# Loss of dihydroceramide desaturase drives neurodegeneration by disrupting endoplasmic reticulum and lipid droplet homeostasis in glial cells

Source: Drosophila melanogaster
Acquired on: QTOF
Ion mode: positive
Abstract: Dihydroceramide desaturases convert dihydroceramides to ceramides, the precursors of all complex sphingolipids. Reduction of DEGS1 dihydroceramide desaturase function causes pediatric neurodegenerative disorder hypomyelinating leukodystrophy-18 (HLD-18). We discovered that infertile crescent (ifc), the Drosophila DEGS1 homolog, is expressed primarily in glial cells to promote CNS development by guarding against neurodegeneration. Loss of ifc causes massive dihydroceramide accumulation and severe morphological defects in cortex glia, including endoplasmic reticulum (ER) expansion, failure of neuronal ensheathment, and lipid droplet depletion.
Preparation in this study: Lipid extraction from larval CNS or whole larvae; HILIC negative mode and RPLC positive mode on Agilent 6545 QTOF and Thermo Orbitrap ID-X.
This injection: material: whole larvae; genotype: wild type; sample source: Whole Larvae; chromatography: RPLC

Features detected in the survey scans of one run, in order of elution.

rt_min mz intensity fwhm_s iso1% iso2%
16.45 803.627 8.7e3 12 - -
16.45 677.582 6.9e3 13 53 -
16.45 668.618 5.1e3 11 43 -
16.45 311.258 3.4e3 7 - -
16.45 516.460 3.1e3 8 39 -
16.45 403.233 2.7e3 16 - -
16.45 97.064 1.8e3 6 - -
16.45 724.560 1.6e3 6 - -
16.45 682.564 1.5e3 7 40 -
16.45 625.587 1.5e3 40 - -
16.46 419.316 5.0e3 24 - -
16.46 1454.519 2.0e3 6 65 -
16.46 541.538 1.7e3 21 - -
16.47 700.571 9.8e3 5 42 13
16.47 741.514 2.8e3 13 - -
16.47 149.024 1.9e3 10 - -
16.48 804.629 4.7e3 13 38 -
16.48 282.279 2.7e3 32 30 -
16.48 391.285 2.1e3 13 - -
16.48 296.258 2.0e3 25 - -
16.49 810.600 7.0e3 6 49 -
16.49 792.574 6.8e3 6 - -
16.49 516.426 3.7e3 13 30 -
16.49 572.471 3.3e3 6 36 -
16.49 604.538 3.0e3 6 26 -
16.49 229.218 1.9e3 6 - -
16.49 420.321 1.7e3 23 - -
16.49 209.191 1.7e3 7 - -
16.49 1069.856 1.7e3 11 77 28
16.50 535.489 4.0e3 6 30 -
16.50 775.575 2.4e3 5 - -
16.50 703.537 2.1e3 6 - -
16.50 280.264 1.9e3 22 - -
16.50 303.254 1.6e3 5 - -
16.50 601.405 3.6e3 8 - -
16.50 598.540 2.8e3 9 55 -
16.50 584.524 2.7e3 8 39 -
16.51 577.424 3.0e3 8 43 -
16.51 570.508 1.8e3 9 46 -
16.52 664.623 6.5e3 18 53 -
16.52 574.480 4.8e3 6 - -
16.52 573.413 3.2e3 6 43 -
16.53 540.535 3.7e3 26 - -
16.55 776.460 2.0e3 14 55 -
16.55 914.467 2.3e3 14 48 -
16.57 754.478 1.0e4 13 51 19
16.57 1476.502 1.6e3 10 207 -
16.57 822.457 1.6e3 9 62 -
16.58 828.474 3.6e3 11 46 -
16.58 1476.001 3.4e3 12 100 45
16.58 1497.984 2.0e3 7 92 42
16.59 896.460 1.7e3 9 43 -
16.60 610.483 3.4e3 5 - -
16.60 520.438 2.1e3 38 - -
16.60 1031.845 1.7e3 6 - -
16.61 628.551 3.3e3 14 - -
16.65 537.392 9.8e3 6 37 14
16.65 481.425 3.5e3 7 - -
16.65 614.535 3.0e3 13 39 -
16.65 1019.845 2.5e3 5 67 29
16.65 600.519 2.2e3 15 - -
16.65 556.479 1.9e3 5 - -
16.65 482.425 1.9e3 4 - -
16.65 516.462 1.1e4 7 30 -
16.65 311.258 4.0e3 7 30 -
16.65 1057.861 2.4e3 4 63 29
16.65 558.485 1.9e3 6 - -
16.65 600.553 1.8e3 6 - -
16.65 271.227 1.5e3 7 - -
16.67 810.538 4.0e3 12 54 24
16.67 796.526 1.6e3 7 - -
16.68 788.509 2.4e3 9 - -
16.68 629.554 1.5e3 14 - -
16.69 705.526 2.8e3 11 32 -
16.69 355.284 1.8e3 14 - -
16.69 718.572 2.9e3 4 - -
16.69 767.530 2.7e3 7 - -
16.69 1550.014 2.0e3 6 - -
16.69 201.103 2.0e3 32 - -
16.70 724.572 2.4e3 7 58 -
16.70 516.426 2.3e3 6 - -
16.71 601.519 7.7e3 6 43 -
16.71 829.642 7.3e3 6 69 25
16.71 1484.067 6.2e3 5 108 48
16.71 1506.049 5.9e3 4 96 47
16.71 704.522 5.8e3 12 - -
16.71 1528.031 4.0e3 5 104 51
16.71 1528.532 2.1e3 4 193 -
16.71 800.591 2.0e3 8 66 -
16.71 1506.550 1.8e3 4 56 -
16.72 556.460 3.9e3 5 36 -
16.72 854.489 3.5e3 9 - -
16.72 1551.016 2.5e3 5 54 -
16.72 848.474 1.7e3 8 49 -
16.73 581.497 2.9e3 6 30 -
16.73 832.496 1.7e3 9 - -
16.74 802.476 2.6e3 8 62 29
16.74 940.483 2.3e3 8 44 -
16.74 855.493 1.8e3 10 - -
16.75 922.476 2.2e3 9 46 -
16.77 871.478 1.6e3 9 65 -
16.79 957.773 1.9e3 5 71 -
16.79 1194.817 3.2e3 6 80 41
16.81 1215.746 3.9e3 6 78 41
16.81 1199.772 2.2e3 6 87 40
16.81 123.090 1.7e3 19 - -
16.82 146.165 3.0e3 19 - -
16.83 85.051 3.2e3 18 - -
16.84 924.269 7.2e3 5 83 69
16.84 951.280 2.2e3 5 82 74
16.85 88.088 3.5e3 19 - -
16.85 80.948 1.5e3 16 - -
16.86 798.600 4.2e3 8 54 -
16.86 160.181 2.2e3 16 - -
16.86 764.569 2.1e3 9 54 -
16.87 363.231 1.9e3 18 - -
16.87 226.952 1.9e3 15 - -
16.87 266.244 1.6e3 17 - -
16.88 369.257 1.9e3 17 - -
16.88 318.242 1.5e3 17 - -
16.89 90.976 1.8e3 9 - -
16.89 601.423 9.9e3 8 46 19
16.89 580.493 6.6e3 7 - -
16.89 726.504 3.3e3 6 43 -
16.89 220.935 2.0e3 17 - -
16.90 241.222 3.0e3 15 - -
16.90 652.624 2.4e3 10 - -
16.90 748.487 1.8e3 7 48 -
16.91 563.407 5.0e3 14 42 -
16.91 225.209 3.4e3 16 - -
16.91 441.298 2.1e3 18 - -
16.92 547.433 1.0e4 14 36 -
16.92 542.478 2.7e3 18 - -
16.92 600.519 1.8e3 6 - -
16.93 628.551 4.6e3 6 46 -
16.94 734.569 8.4e3 7 42 14
16.94 614.535 2.7e3 6 47 -
16.94 288.921 2.0e3 11 - -
16.94 239.225 7.2e3 16 - -
16.94 425.215 2.0e3 16 - -
16.95 317.241 3.4e3 18 - -
16.95 709.525 2.7e3 8 56 -
16.96 687.543 7.1e3 7 43 11
16.96 110.009 1.5e3 29 - -
16.97 131.112 3.2e3 28 - -
16.97 113.082 2.9e3 19 - -
16.97 744.585 2.4e3 8 40 -
16.97 164.922 1.6e3 16 - -
16.99 627.438 7.0e3 5 41 18
16.99 84.960 3.2e3 61 - -
17.00 606.509 5.4e3 6 41 -
17.00 123.090 1.9e3 9 - -
17.00 303.226 1.7e3 16 - -
17.03 777.548 8.4e3 5 53 -
17.03 793.523 2.2e3 4 44 -
17.04 752.521 3.4e3 6 53 -
17.04 935.526 1.5e3 14 - -
17.05 919.544 5.1e3 9 - -
17.05 970.556 2.8e3 10 64 -
17.05 965.535 1.7e3 9 - -
17.06 902.517 2.7e3 9 60 28
17.06 665.583 1.7e3 12 - -
17.06 934.521 1.5e3 17 - -
17.06 969.501 1.5e3 9 - -
17.06 884.526 1.5e3 9 - -
17.07 889.686 5.5e3 9 54 18
17.07 841.529 5.4e3 9 - -
17.07 828.560 2.0e3 10 71 43
17.07 770.605 1.9e3 6 - -
17.07 882.533 1.4e3 7 - -
17.08 844.536 2.9e3 8 66 -
17.08 1205.346 2.4e3 5 39 -
17.08 1151.363 2.1e3 5 139 -
17.08 790.556 2.1e3 7 102 -
17.08 1231.345 1.9e3 5 - -
17.08 399.770 1.6e3 7 72 -
17.08 819.641 1.0e4 8 - -
17.08 1520.161 8.6e3 5 93 44
17.08 842.527 5.0e3 9 52 -
17.08 1542.646 4.3e3 5 252 -
17.08 883.519 2.3e3 9 - -
17.08 1185.354 2.2e3 4 158 -
17.08 986.529 1.9e3 10 - -
17.08 1531.148 1.8e3 4 180 -
17.08 804.621 1.7e3 8 - -
17.08 1191.337 1.6e3 5 135 -
17.08 184.073 1.6e3 7 - -
17.09 840.526 1.1e4 9 - -
17.09 1542.144 9.8e3 5 109 53
17.09 980.511 2.6e3 10 61 29
17.09 958.529 2.6e3 9 58 -
17.09 779.557 2.1e3 8 86 -
17.09 920.548 1.9e3 9 - -
17.09 1196.350 1.9e3 5 169 -
17.09 806.066 1.5e3 5 106 -
17.10 880.535 2.6e3 8 79 -
17.10 1230.343 2.3e3 5 96 -
17.10 1204.844 1.7e3 7 105 35
17.11 791.558 1.5e3 7 - -
17.12 820.643 2.8e3 9 - -
